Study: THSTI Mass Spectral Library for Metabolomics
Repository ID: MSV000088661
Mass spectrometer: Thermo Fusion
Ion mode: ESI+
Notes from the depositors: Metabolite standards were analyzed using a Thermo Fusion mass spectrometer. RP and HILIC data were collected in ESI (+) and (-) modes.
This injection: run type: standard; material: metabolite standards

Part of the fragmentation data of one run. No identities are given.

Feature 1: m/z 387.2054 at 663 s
over 70%: 285.1738	341.2366 | 30 to 70%: 323.2259 | 10 to 30%: 267.1635	303.1844 | up to 10%: 112.9911	131.0015	149.0122	286.1778	299.1898	317.2002	342.2409	355.2523	359.2474

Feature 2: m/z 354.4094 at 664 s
over 70%: 354.4098 | 10 to 30%: 341.2366 | up to 10%: 323.2261

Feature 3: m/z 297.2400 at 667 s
over 70%: 91.0547 | 30 to 70%: 54.0508	85.8964	220.9530

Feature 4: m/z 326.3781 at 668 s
over 70%: 326.3784 | up to 10%: 66.0062	85.1019	85.9207	89.0603	249.9691	310.9206

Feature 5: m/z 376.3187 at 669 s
over 70%: 376.3192 | up to 10%: 55.9131	98.8560	194.8625	201.7639	291.1724	328.9798

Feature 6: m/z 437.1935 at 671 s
over 70%: 437.1939 | 10 to 30%: 408.2829 | up to 10%: 90.9773	122.1260	192.1429	241.0929	259.1689	316.7279	390.2715	391.2750	409.2840

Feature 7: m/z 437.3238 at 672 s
over 70%: 437.3268 | 10 to 30%: 90.9774 | up to 10%: 71.8924	78.0072	190.7958	257.1617	303.1221	308.0176	361.8651	390.2699	391.2743	408.2812	409.2842	416.3742

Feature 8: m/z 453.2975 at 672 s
over 70%: 273.1375	453.2976 | 30 to 70%: 435.2863 | 10 to 30%: 255.1265	291.1500 | up to 10%: 61.0023	90.9777	132.9328	141.1693	166.9423	175.8102	259.7731	274.1424	287.1555	326.2240	327.2314	336.7239

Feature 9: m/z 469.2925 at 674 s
over 70%: 343.2246	469.2928 | up to 10%: 344.2280	451.2816

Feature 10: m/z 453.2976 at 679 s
over 70%: 453.2977 | up to 10%: 53.0178	59.9660	77.0523	110.1396	227.1130	275.9199	337.4107	401.4066	403.1773	435.2910	436.2928

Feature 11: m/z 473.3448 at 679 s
over 70%: 473.3460 | 30 to 70%: 343.1318 | up to 10%: 60.0189	90.9774	144.8681	150.8894	179.9165	305.1317	343.1539	344.1366	348.6558	361.1957	392.0151	438.3072	455.3145

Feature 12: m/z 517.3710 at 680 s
over 70%: 517.3716 | up to 10%: 90.1188	90.9772	122.8882	127.8937	130.0167	131.1494	147.8797	168.0867	287.2367	338.6897	390.9867	412.0814	449.3626	514.9232

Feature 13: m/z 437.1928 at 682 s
over 70%: 437.1939 | up to 10%: 90.9773	101.0806	177.1210	303.1221	377.1317	395.1426	419.2946	431.1227

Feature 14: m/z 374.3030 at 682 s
over 70%: 374.3033 | 10 to 30%: 90.9772 | up to 10%: 55.9150	66.9500	70.8784	79.9399	94.9845	155.8091	209.8901	256.9885	320.8549

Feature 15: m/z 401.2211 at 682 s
over 70%: 299.1895	373.1359 | 30 to 70%: 391.1463 | 10 to 30%: 85.0650	281.1787	317.2000	343.1314	355.1253	374.1380 | up to 10%: 66.9666	72.9412	80.9480	149.0117	202.1073	300.1931	301.0580	313.2049	331.2165	337.1152	355.2146	363.1577	387.1505	392.1497

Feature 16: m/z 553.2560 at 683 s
over 70%: 553.2567 | 10 to 30%: 419.1833 | up to 10%: 89.0599	133.0862	420.1869

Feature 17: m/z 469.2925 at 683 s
over 70%: 343.2247	469.2930 | up to 10%: 343.1328	344.2282

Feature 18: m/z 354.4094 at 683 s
over 70%: 354.4096 | up to 10%: 85.1018

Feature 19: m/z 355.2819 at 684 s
over 70%: 355.2822 | up to 10%: 85.1017	95.0863	152.0822	173.0795

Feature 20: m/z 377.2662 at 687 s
over 70%: 89.0605 | 30 to 70%: 133.0871 | 10 to 30%: 214.9189 | up to 10%: 60.0052	173.9985	232.9302	293.7305	338.9733

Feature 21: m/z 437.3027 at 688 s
over 70%: 437.3028 | 10 to 30%: 378.3217	408.2578	410.2710 | up to 10%: 73.9360	90.9773	98.9458	168.0119	186.0227	200.0391	303.1230	396.3357	406.3207	409.2765

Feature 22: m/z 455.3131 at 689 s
over 70%: 455.3134 | 10 to 30%: 376.2889	394.2995 | up to 10%: 84.9598	155.0027	158.9978	169.0189	169.8716	173.0134	187.0291	197.0493	310.1480	324.1620	344.7366	377.2920	395.3026	423.2977	437.3021

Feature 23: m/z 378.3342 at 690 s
over 70%: 89.0605 | 30 to 70%: 133.0869	173.9987	188.0144	378.3340 | 10 to 30%: 159.9829	198.0350 | up to 10%: 53.0050	95.0860	114.1494	170.0037	174.9607	184.0189	195.1185	214.0894	249.1660	251.1612	253.0903

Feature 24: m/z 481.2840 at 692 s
over 70%: 481.2848 | up to 10%: 51.9866	57.9238	89.0604	345.1815	347.0845	465.2323

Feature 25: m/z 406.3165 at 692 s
over 70%: 378.3220 | 30 to 70%: 396.3326 | 10 to 30%: 379.3245 | up to 10%: 59.0030	74.9689	133.8364	202.1093	212.0507	360.3152	376.3087	388.3097	390.3232	395.1270	397.3348	406.3204

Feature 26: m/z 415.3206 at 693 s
over 70%: 313.2053 | 30 to 70%: 295.1945 | 10 to 30%: 331.2159 | up to 10%: 95.0848	107.0847	109.1001	112.9901	119.0846	131.0017	145.1004	149.0122	157.1004	173.0954	177.0062	296.1988	314.2087	327.2207	332.2201	345.2322

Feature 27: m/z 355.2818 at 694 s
over 70%: 355.2820 | up to 10%: 79.0549	85.1020	95.0861	105.0859	105.8913	107.0864	149.0129	226.9659	252.9207	288.8510	337.3515

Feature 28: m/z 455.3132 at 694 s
over 70%: 455.3134 | 10 to 30%: 376.2888	394.2996 | up to 10%: 84.9601	155.0029	158.9978	169.0186	173.0134	183.0342	187.0292	324.1629	377.2925	395.3026	408.3137	422.2953	423.2972	437.3018

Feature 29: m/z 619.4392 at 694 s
over 70%: 619.4399 | up to 10%: 92.0886	97.9012	120.8803	163.0549	184.1442

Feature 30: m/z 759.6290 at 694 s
over 70%: 394.2996 | 30 to 70%: 376.2890	422.2946 | up to 10%: 377.2917	395.3033	408.3154	423.2988

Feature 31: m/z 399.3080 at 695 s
over 70%: 161.0296 | 30 to 70%: 399.3084 | 10 to 30%: 133.0348 | up to 10%: 151.0451	162.0305	179.0400	315.2386	333.2492

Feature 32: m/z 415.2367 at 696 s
over 70%: 313.2054 | 30 to 70%: 295.1946 | 10 to 30%: 331.2158 | up to 10%: 112.9903	119.0849	131.0008	149.0123	177.0074	296.1978	314.2086	327.2210	332.2194	345.2319

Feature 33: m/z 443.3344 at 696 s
over 70%: 443.3347 | up to 10%: 61.9703	81.0705	90.9774	95.0862	121.1022	225.0925	255.7884	383.0019

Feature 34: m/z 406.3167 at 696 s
over 70%: 378.3219 | 30 to 70%: 396.3327 | 10 to 30%: 379.3242 | up to 10%: 201.2117	264.7504	313.2768	334.3693	376.3094	394.3190	397.3383	406.3208

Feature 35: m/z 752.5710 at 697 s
over 70%: 313.2052 | 10 to 30%: 295.1945	331.2158	369.2315	394.2997 | up to 10%: 296.1997	313.1759	314.2087	327.2206	339.2236	376.2892	395.3055	415.2376	422.2946

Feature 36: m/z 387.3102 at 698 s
over 70%: 95.0864 | 30 to 70%: 81.0704 | 10 to 30%: 112.0621	148.9809	177.8170	204.7812	222.9717	229.8829

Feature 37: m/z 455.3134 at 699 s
over 70%: 394.2996 | 30 to 70%: 376.2892	395.3031	437.3030	455.3131 | 10 to 30%: 158.9989	173.0152	377.2964 | up to 10%: 55.0359	82.9622	101.9846	122.9433	155.0038	166.0616	169.0196	173.0075	183.0360	187.0305	197.0515	211.0676	225.0829	255.0802	324.1633	408.3164	422.2976	423.3015	438.3085	446.8600

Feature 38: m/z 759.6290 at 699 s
over 70%: 394.2996 | 30 to 70%: 376.2889	422.2944 | up to 10%: 120.0561	222.1799	269.7506	360.2816	360.4350	377.2946	384.1952	394.2729	395.3077	408.3182	646.6089

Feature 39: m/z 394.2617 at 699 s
over 70%: 174.0075	188.0232 | 30 to 70%: 158.0121	184.0276 | 10 to 30%: 84.9498	109.1024	134.0970	145.0585	146.8441	167.0362	170.0123	198.0437	202.1094	239.2175	322.2563

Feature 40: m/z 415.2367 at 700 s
over 70%: 313.2051 | 10 to 30%: 295.1944	331.2157 | up to 10%: 95.0846	109.1004	112.9900	119.0845	131.0015	149.0122	173.0952	177.0064	296.1980	314.2087	327.2212	345.2313	357.1480	387.1513	405.1633

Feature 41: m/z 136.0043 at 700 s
over 70%: 84.9599 | 30 to 70%: 88.9914	107.0011 | 10 to 30%: 91.0551	102.9713 | up to 10%: 64.9414	70.0546	103.0068	107.0859	109.0117	109.0594	121.0173	125.0122

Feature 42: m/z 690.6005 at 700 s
over 70%: 357.1501	360.3264 | 30 to 70%: 353.2696 | 10 to 30%: 63.0427	84.9858	123.9352	190.8466	220.9352	253.9493	288.9229	300.9142	350.8951	422.7435	565.2315	632.0629

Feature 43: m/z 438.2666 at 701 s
over 70%: 378.3221 | 30 to 70%: 396.3316	406.3168	408.2556	410.2719 | 10 to 30%: 172.0063	186.0227 | up to 10%: 75.0946	86.8707	90.9774	145.9906	168.0112	196.0425	388.2321	390.2484	410.3503	424.3309

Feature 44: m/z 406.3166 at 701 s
over 70%: 378.3220 | 30 to 70%: 396.3324 | up to 10%: 112.8650	130.9527	170.1774	180.1361	321.7052	376.3073	379.3266	397.3362	406.3193

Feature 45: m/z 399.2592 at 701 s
over 70%: 161.0298 | 10 to 30%: 81.0707	181.9642	348.3741 | up to 10%: 76.9324	119.0865

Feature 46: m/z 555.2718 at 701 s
over 70%: 555.2720 | 10 to 30%: 220.9368	357.1472	421.1991 | up to 10%: 74.8795	76.8865	90.9774	94.9975	121.9959	282.9066	350.8932	361.6979

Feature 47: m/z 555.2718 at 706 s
over 70%: 555.2720 | 30 to 70%: 357.1479 | 10 to 30%: 90.9771	220.9365	350.8951	421.2023 | up to 10%: 91.9907	282.9058	285.2443	345.2250	346.9369	358.1553	363.6773	441.2761	446.7368

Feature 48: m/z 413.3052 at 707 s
over 70%: 345.1832 | 30 to 70%: 82.9457	171.0538	248.7996 | 10 to 30%: 82.9630	95.0861	109.0672	137.0373	182.0006	220.9943	337.7480

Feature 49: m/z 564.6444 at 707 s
over 70%: 564.6445 | up to 10%: 79.9863	90.9771	92.1257	104.0313	128.9151	134.1712	184.1653	197.7800	252.1515	305.0616	394.3908

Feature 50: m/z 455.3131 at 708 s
over 70%: 455.3132 | up to 10%: 54.9213	77.0575	189.2127	281.0794	405.1638	437.3072

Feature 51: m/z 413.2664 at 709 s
over 70%: 313.2054 | 30 to 70%: 295.1946 | 10 to 30%: 331.2158 | up to 10%: 112.9903	119.0848	131.0017	149.0122	177.0073	296.1979	314.2086	327.2210	332.2185	345.2313	357.1477	387.1517	405.1625
